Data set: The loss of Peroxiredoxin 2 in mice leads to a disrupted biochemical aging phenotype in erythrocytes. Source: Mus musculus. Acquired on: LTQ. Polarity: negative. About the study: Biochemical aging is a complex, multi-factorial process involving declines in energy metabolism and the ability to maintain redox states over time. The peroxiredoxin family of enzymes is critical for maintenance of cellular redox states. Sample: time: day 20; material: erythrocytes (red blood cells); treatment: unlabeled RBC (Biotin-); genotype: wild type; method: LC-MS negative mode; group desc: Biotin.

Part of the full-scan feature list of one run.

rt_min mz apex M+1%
5.52 562.8 2.8e4 43
5.52 243.3 2.2e4 -
5.52 423.3 2.1e4 27
5.52 761.6 1.7e4 -
5.52 106.4 6.5e4 -
5.52 326.5 1.8e4 -
5.52 258.8 1.7e4 -
5.53 269.3 3.6e5 20
5.54 331.3 2.8e5 26
5.54 345.4 2.7e5 -
5.54 351.3 2.1e5 28
5.54 359.3 3.8e4 27
5.54 405.4 2.0e4 -
5.54 620.7 1.8e4 -
5.54 302.5 4.0e5 20
5.54 246.2 5.1e4 23
5.54 300.5 2.5e4 -
5.55 301.5 1.0e5 -
5.55 446.4 6.1e4 45
5.55 760.6 2.5e4 -
5.55 459.4 1.9e4 45
5.55 718.6 1.8e4 -
5.55 347.4 2.5e4 -
5.55 373.2 1.7e4 -
5.55 427.0 1.7e4 -
5.56 248.2 1.0e5 21
5.56 307.4 4.9e4 21
5.57 559.5 4.4e4 -
5.57 820.2 2.6e4 -
5.57 807.7 4.5e4 -
5.57 295.4 2.8e4 -
5.57 809.2 2.5e4 -
5.57 517.5 2.0e4 -
5.58 205.2 5.1e5 15
5.58 403.4 8.2e4 -
5.58 346.4 7.8e4 -
5.58 834.4 5.8e4 -
5.58 794.2 3.3e4 -
5.58 524.3 3.2e4 49
5.58 339.4 3.1e4 29
5.59 500.3 7.3e4 -
5.59 314.6 3.4e4 -
5.59 560.6 2.0e4 48
5.59 179.1 1.7e4 -
5.59 808.1 6.0e4 -
5.59 873.6 5.8e4 63
5.60 329.6 1.8e4 -
5.61 311.4 3.6e4 -
5.61 835.0 3.3e4 -
5.61 394.4 1.7e4 -
5.61 806.4 4.5e4 -
5.61 172.3 4.3e4 -
5.61 652.0 2.8e4 -
5.61 430.7 2.7e4 -
5.61 666.4 2.0e4 -
5.61 136.1 1.6e4 -
5.61 465.7 1.6e4 -
5.62 318.6 2.8e7 20
5.62 317.8 9.0e6 -
5.62 637.4 5.6e6 27
5.62 364.2 6.1e5 20
5.62 635.5 6.0e5 -
5.62 315.7 1.1e5 -
5.62 663.6 3.1e4 -
5.62 401.4 2.7e4 -
5.62 417.4 2.5e4 -
5.62 766.2 2.5e4 -
5.62 856.2 2.4e4 54
5.62 573.4 2.1e4 -
5.62 338.2 2.1e4 -
5.62 531.3 2.0e4 -
5.62 574.3 1.7e4 -
5.62 881.7 1.6e4 -
5.62 750.3 1.6e4 -
5.63 636.4 2.2e6 -
5.63 316.8 9.8e5 -
5.63 363.3 2.2e5 -
5.63 634.6 2.0e5 -
5.63 500.4 1.1e5 26
5.63 660.1 4.7e4 -
5.63 738.5 4.2e4 47
5.63 402.4 3.4e4 -
5.63 604.5 3.4e4 45
5.63 484.5 2.9e4 -
5.63 301.3 2.9e4 -
5.63 410.5 2.3e4 37
5.63 740.6 2.3e4 45
5.63 483.2 2.1e4 -
5.63 211.1 2.0e4 -
5.63 481.5 2.0e4 -
5.63 224.4 1.9e4 -
5.63 431.4 1.9e4 -
5.63 187.2 1.7e4 -
5.63 526.5 1.6e4 -
5.63 664.4 4.1e4 45
5.63 650.3 3.9e4 29
5.63 415.4 3.1e4 -
5.63 416.4 2.8e4 -
5.63 821.3 2.7e4 -
5.63 378.3 2.6e4 -
5.63 443.2 2.3e4 -
5.63 362.2 1.9e4 -
5.63 765.4 1.8e4 -
5.64 132.2 1.7e4 -
5.64 602.1 1.5e5 39
5.64 601.3 5.9e4 -
5.64 469.0 3.0e4 36
5.64 600.4 2.9e4 -
5.65 283.3 6.6e6 17
5.65 566.9 3.0e5 -
5.65 568.0 1.9e5 -
5.65 381.3 2.1e4 -
5.65 795.3 1.9e4 -
5.66 328.9 1.3e5 27
5.66 404.4 3.0e4 -
5.67 227.2 3.7e4 -
5.67 372.5 1.8e4 -
5.67 835.9 1.5e4 -
5.68 820.2 4.2e4 -
5.68 349.4 2.5e4 27
5.68 636.8 1.7e4 -
5.69 309.3 3.3e4 -
5.69 113.1 2.6e4 -
5.69 373.0 2.5e4 -
5.69 660.6 2.2e4 32
5.69 548.3 1.6e4 -
5.69 786.4 1.9e4 65
5.70 445.4 1.3e5 -
5.70 834.1 9.1e4 -
5.70 496.8 5.1e4 45
5.70 453.3 5.1e4 34
5.70 496.2 4.2e4 -
5.70 514.5 3.6e4 26
5.70 469.2 2.7e4 -
5.70 527.7 2.2e4 -
5.70 379.3 1.6e4 -
5.71 528.4 2.5e4 -
5.71 282.4 2.5e4 -
5.71 635.7 1.6e4 -
5.71 789.5 3.1e4 -
5.72 793.9 2.3e4 -
5.72 406.5 2.2e4 -
5.73 402.3 1.6e4 -
5.73 219.3 1.8e5 14
5.73 334.6 3.4e4 28
5.73 355.2 2.8e4 -
5.73 229.2 1.8e4 -
5.73 845.8 1.8e4 -
5.73 887.1 1.8e4 49
5.74 333.4 2.7e4 -
5.74 478.4 2.5e4 -
5.74 417.3 1.7e4 -
5.74 211.1 1.6e4 -
5.75 835.4 3.0e4 -
5.75 332.4 4.9e4 -
5.75 528.3 3.2e4 27
5.75 788.5 2.9e4 -
5.75 339.4 2.3e4 -
5.76 452.3 2.7e4 27
5.76 882.1 2.0e4 -
5.77 293.2 3.4e4 28
5.77 112.1 2.3e5 -
5.77 297.4 4.5e4 26
5.77 198.1 3.9e4 -
5.77 834.5 3.7e4 -
5.77 593.9 2.1e4 28
5.78 835.0 3.7e4 -
5.78 245.2 2.8e4 -
5.79 777.2 3.5e4 -
5.79 443.3 2.1e4 -
5.79 331.3 1.7e5 -
5.79 627.4 1.8e4 44
5.80 241.3 1.8e4 -
5.81 763.1 3.2e4 48
5.81 478.3 6.5e4 30
5.81 398.7 1.5e4 -
5.82 710.9 6.1e4 36
5.82 617.9 2.6e4 48
5.82 697.0 1.6e4 50
5.83 528.3 2.3e4 -
5.83 537.6 1.6e4 37
5.83 405.5 2.2e4 -
5.84 580.1 2.0e4 36
5.85 777.0 4.3e4 -
5.85 593.9 4.0e4 33
5.85 536.5 3.9e4 -
5.85 580.0 2.9e4 25
5.85 774.8 2.0e4 51
5.85 329.0 1.7e4 -
5.85 564.6 3.1e4 41
5.85 875.6 3.1e4 -
5.86 350.6 7.9e4 23
5.86 134.2 1.8e4 -
5.87 790.6 2.6e4 -
5.87 349.6 1.8e4 -
5.87 717.6 3.1e4 -
5.87 436.4 1.9e4 28
5.88 403.4 7.5e4 -
5.89 836.3 2.7e4 -
5.90 859.4 2.6e4 -
